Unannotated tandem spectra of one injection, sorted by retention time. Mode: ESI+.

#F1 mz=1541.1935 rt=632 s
dominant: 184.0733 | trace: 125.0000, 810.6038

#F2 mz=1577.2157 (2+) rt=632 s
dominant: 184.0733 | major: 185.0768 | minor: 125.0000, 186.0778 | trace: 187.0811, 787.6051, 788.6080, 789.6100

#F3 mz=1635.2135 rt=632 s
dominant: 184.0733 | minor: 125.0000, 185.0769 | trace: 786.6000, 787.6028, 848.6188, 849.6203

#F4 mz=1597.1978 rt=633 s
dominant: 184.0733 | minor: 125.0000, 185.0768 | trace: 786.5994, 787.6021, 810.6018, 811.6058

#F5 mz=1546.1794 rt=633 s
dominant: 184.0733 | minor: 760.5848, 786.5995 | trace: 125.0000

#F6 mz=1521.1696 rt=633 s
dominant: 184.0733 | minor: 125.0000, 185.0768 | trace: 734.5684, 735.5731, 786.6007, 787.6036

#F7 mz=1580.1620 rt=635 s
dominant: 184.0733 | minor: 125.0000, 786.6025 | trace: 185.0768

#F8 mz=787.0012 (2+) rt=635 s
dominant: 184.0733 | trace: 124.9999

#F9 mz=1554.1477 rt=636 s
dominant: 184.0733 | minor: 786.6006 | trace: 125.0002

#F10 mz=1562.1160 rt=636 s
dominant: 627.5350, 653.5500 | major: 341.3046 | minor: 109.1015, 119.0859, 184.0734, 203.1796, 367.3209, 628.5382, 652.5365 | trace: 117.0702, 121.1014, 123.1170, 129.0700, 131.0858, 133.1011, 145.1012, 147.1167, 269.2275, 302.2037, 330.2802, 651.5352

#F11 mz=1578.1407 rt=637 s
dominant: 184.0736 | minor: 125.0003, 185.0771, 810.6003 | trace: 186.0781

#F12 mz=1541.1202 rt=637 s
dominant: 628.5387, 629.5419, 630.5451 | major: 341.3054, 342.3088, 343.3116, 627.5356, 631.5476 | minor: 109.1017, 119.0859, 120.0892, 131.0857, 133.1016, 184.0736, 203.1802, 204.1827, 331.2828, 344.3143, 632.5505 | trace: 121.1016, 147.1170, 330.2786

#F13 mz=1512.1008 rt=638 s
dominant: 603.5347, 627.5347 | major: 341.3049 | minor: 109.1014, 121.1010, 203.1802, 265.2536, 653.5451 | trace: 105.0702, 111.1170, 119.0859, 123.1172, 133.1012, 135.1172, 184.0738, 302.2089, 308.2956, 330.2792, 339.2892, 577.5173

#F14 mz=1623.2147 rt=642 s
dominant: 184.0734 | minor: 125.0000, 185.0768

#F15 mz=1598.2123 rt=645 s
dominant: 184.0736 | minor: 125.0001, 812.6194 | trace: 786.6010

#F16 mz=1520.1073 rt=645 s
dominant: 385.2745, 603.5359 | major: 184.0738, 392.2927, 627.5356 | minor: 107.0859, 109.1015, 119.0859, 294.3154, 307.3000, 341.3044, 389.3053, 635.5369 | trace: 105.0704, 121.1018, 123.1169, 131.0856, 133.1015, 145.1016, 306.2797, 364.2621, 604.5364

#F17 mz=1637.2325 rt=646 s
dominant: 184.0733 | minor: 125.0000, 185.0768 | trace: 812.6166, 813.6210, 824.6152, 825.6222

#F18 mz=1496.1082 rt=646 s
dominant: 389.3049, 603.5347 | minor: 109.1016, 121.1013, 184.0741, 266.2843, 364.2610 | trace: 105.0703, 107.0857, 119.0858, 123.1172, 133.1007, 135.1169, 263.2366, 279.2689, 306.2802, 604.5361, 611.5397

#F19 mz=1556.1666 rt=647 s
dominant: 184.0736 | minor: 125.0003, 812.6188 | trace: 603.5370

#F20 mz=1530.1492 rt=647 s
dominant: 184.0736 | minor: 125.0002, 786.6021

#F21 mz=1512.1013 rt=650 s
dominant: 603.5348, 627.5350 | major: 341.3049 | minor: 109.1014, 119.0858, 184.0734, 203.1799, 302.1559 | trace: 105.0699, 121.1015, 123.1170, 131.0857, 133.1010, 164.0085, 263.2377, 267.2692, 306.2823, 330.2804, 341.3484, 626.5131, 710.1606

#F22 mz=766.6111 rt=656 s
dominant: 184.0733 | minor: 86.0970, 264.2686 | trace: 124.9999

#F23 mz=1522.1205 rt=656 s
dominant: 629.5502 | major: 361.2735 | minor: 107.0861, 109.1016, 119.0861, 184.0734, 294.3159, 341.3048, 392.2922, 627.5325 | trace: 105.0702, 121.1012, 123.1168, 133.1013, 147.1175, 163.1477, 203.1792, 215.0535, 215.0741, 307.2987, 603.5329, 628.5364

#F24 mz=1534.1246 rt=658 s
dominant: 641.5509 | major: 184.0735, 355.3207, 361.2746, 392.2934 | minor: 107.0860, 109.1015, 119.0864, 121.1015, 123.1172, 131.0855, 133.1013, 203.1797, 294.3156, 302.2061, 307.2997 | trace: 117.0700, 147.1168, 171.1174, 269.2257, 330.2798, 611.5374

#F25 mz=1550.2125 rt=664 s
dominant: 184.0733 | minor: 762.5994, 788.6156 | trace: 125.0000

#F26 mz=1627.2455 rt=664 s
dominant: 184.0733 | minor: 125.0000, 185.0768 | trace: 788.6154, 789.6235, 838.6320, 839.6336

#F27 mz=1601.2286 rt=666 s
dominant: 184.0733 | minor: 125.0001, 185.0768 | trace: 198.0887, 762.6014, 838.6329, 839.6317

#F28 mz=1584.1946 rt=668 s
dominant: 184.0734 | minor: 124.9999, 788.6156

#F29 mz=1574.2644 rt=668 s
dominant: 184.0733 | minor: 125.0000, 185.0769 | trace: 788.6160

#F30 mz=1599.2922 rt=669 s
dominant: 184.0736 | minor: 125.0002 | trace: 146.9819, 788.6168

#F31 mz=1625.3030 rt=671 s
dominant: 184.0734 | minor: 125.0000 | trace: 814.6328

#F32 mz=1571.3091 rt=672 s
dominant: 184.0733 | minor: 125.0000, 185.0768

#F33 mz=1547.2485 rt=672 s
dominant: 184.0733 | minor: 125.0000 | trace: 185.0768, 788.6147

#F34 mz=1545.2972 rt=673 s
dominant: 184.0734 | minor: 125.0000, 185.0768

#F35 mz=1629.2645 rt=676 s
dominant: 184.0737 | minor: 125.0001, 185.0770, 814.6345, 815.6361

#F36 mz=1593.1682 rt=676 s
dominant: 369.3371, 655.5665, 656.5699 | major: 184.0738, 370.3407 | minor: 119.0859, 121.1019, 133.1016, 203.1796 | trace: 117.0700, 123.1175, 131.0858, 147.1169, 161.1325, 269.2281, 330.2803, 338.3422, 361.2711, 624.5748, 656.6968

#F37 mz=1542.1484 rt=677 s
dominant: 605.5500, 655.5656 | major: 369.3362 | minor: 109.1014, 184.0734 | trace: 111.1169, 119.0858, 121.1013, 123.1172, 133.1017, 203.1796, 265.2530, 302.2089, 330.2805

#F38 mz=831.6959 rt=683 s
dominant: 184.0734 | minor: 86.0969 | trace: 124.9999

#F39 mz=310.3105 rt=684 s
dominant: 310.3096

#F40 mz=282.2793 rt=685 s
dominant: 282.2784 | trace: 214.8553, 214.8775

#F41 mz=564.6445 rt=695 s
dominant: 564.6444 | trace: 214.9285

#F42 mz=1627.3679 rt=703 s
dominant: 184.0736 | minor: 125.0001, 185.0770

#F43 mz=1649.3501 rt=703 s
dominant: 652.6013, 653.6045, 776.5938, 777.5971, 835.6673 | major: 146.9820, 836.6707 | minor: 184.0735, 198.0894 | trace: 612.6099, 613.6115, 654.6067, 778.5982, 837.6707

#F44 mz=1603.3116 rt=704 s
dominant: 184.0736 | minor: 125.0002 | trace: 185.0769, 790.6357

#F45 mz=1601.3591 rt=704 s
dominant: 184.0735 | minor: 125.0001, 185.0770

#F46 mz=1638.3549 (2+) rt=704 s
dominant: 652.6011, 776.5923, 777.5957, 835.6669, 836.6697, 1231.4967, 1231.9995 | major: 612.6084, 613.6119, 630.6193, 653.6043, 813.6874, 824.6683, 825.1716, 825.6711, 916.7090, 959.6477, 960.6497, 1231.0244, 1232.5020 | minor: 1323.0383, 1635.3250

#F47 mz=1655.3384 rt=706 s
dominant: 184.0733 | minor: 125.0000 | trace: 185.0766, 438.0617, 842.6636

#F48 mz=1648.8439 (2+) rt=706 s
dominant: 652.6003, 776.5931, 835.6664 | major: 653.6039, 777.5962, 836.6700 | trace: 612.6066

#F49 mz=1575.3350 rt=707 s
dominant: 184.0734 | minor: 125.0000, 185.0769

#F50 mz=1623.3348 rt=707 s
dominant: 184.0734, 626.5845, 627.5876, 652.6001, 653.6039, 750.5774, 751.5809, 776.5929, 777.5966 | major: 146.9817, 809.6512, 810.6538, 835.6658, 836.6699 | minor: 125.0000, 198.0885 | trace: 586.5905, 587.5940, 612.6052, 613.6125, 627.4684, 752.5789

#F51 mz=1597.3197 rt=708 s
dominant: 626.5847, 627.5883, 750.5768, 751.5806, 809.6505 | major: 146.9818, 184.0734, 810.6541 | minor: 198.0891 | trace: 586.5942, 587.5957

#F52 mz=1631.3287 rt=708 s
dominant: 184.0733 | minor: 125.0000, 185.0768 | trace: 186.0776, 843.6675

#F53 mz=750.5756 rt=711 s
dominant: 626.5842 | major: 146.9817, 750.5773 | trace: 364.3565, 586.5865

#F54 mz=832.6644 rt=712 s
dominant: 832.6630 | minor: 184.0733 | trace: 86.0968, 124.9996, 146.9814, 185.0768, 217.7547, 217.7765, 557.0897, 570.3373, 649.5146, 652.6057, 773.5159

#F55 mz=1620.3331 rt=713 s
dominant: 626.5848, 627.5879, 750.5769, 751.5809, 809.6503 | major: 146.9818, 184.0734, 810.6535 | minor: 264.2687, 586.5905, 652.5943, 776.5918 | trace: 124.9995, 185.0770, 630.6221, 653.6048, 752.5750, 777.5858, 835.6662

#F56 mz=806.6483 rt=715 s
dominant: 806.6484 | major: 184.0734 | trace: 60.9957, 86.0969, 125.0008, 203.0534, 233.8256, 302.1601, 332.0195, 438.1758, 447.7236, 453.9955, 644.5936, 768.8222

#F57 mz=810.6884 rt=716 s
dominant: 184.0733, 627.5890 | major: 86.0969, 146.9818, 264.2686, 751.5789 | minor: 626.5815 | trace: 60.0813, 60.9962, 71.0733, 87.1004, 124.9996, 252.2676, 282.2806, 587.5960

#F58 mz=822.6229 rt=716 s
dominant: 822.6209 | major: 184.0730, 214.8687 | minor: 60.9604, 86.0971, 164.0092, 214.8468, 302.2066, 681.5884 | trace: 60.9571, 804.6894

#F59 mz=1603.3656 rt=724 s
dominant: 184.0734 | minor: 125.0000, 185.0768

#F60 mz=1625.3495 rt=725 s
dominant: 640.6013, 641.6042, 764.5937, 765.5969, 823.6677 | major: 146.9820, 824.6707 | minor: 198.0892, 600.6082 | trace: 184.0731, 601.6176, 618.6220, 642.6117, 766.5948

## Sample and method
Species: Mus musculus
MS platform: Thermo Q Exactive HF-X Orbitrap
Material: liver
Method: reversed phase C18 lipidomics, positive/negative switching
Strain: C57BL/6J
Genotype: wild type
Extract: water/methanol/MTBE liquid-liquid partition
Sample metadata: experimental factor(s): p53 +/+
Study: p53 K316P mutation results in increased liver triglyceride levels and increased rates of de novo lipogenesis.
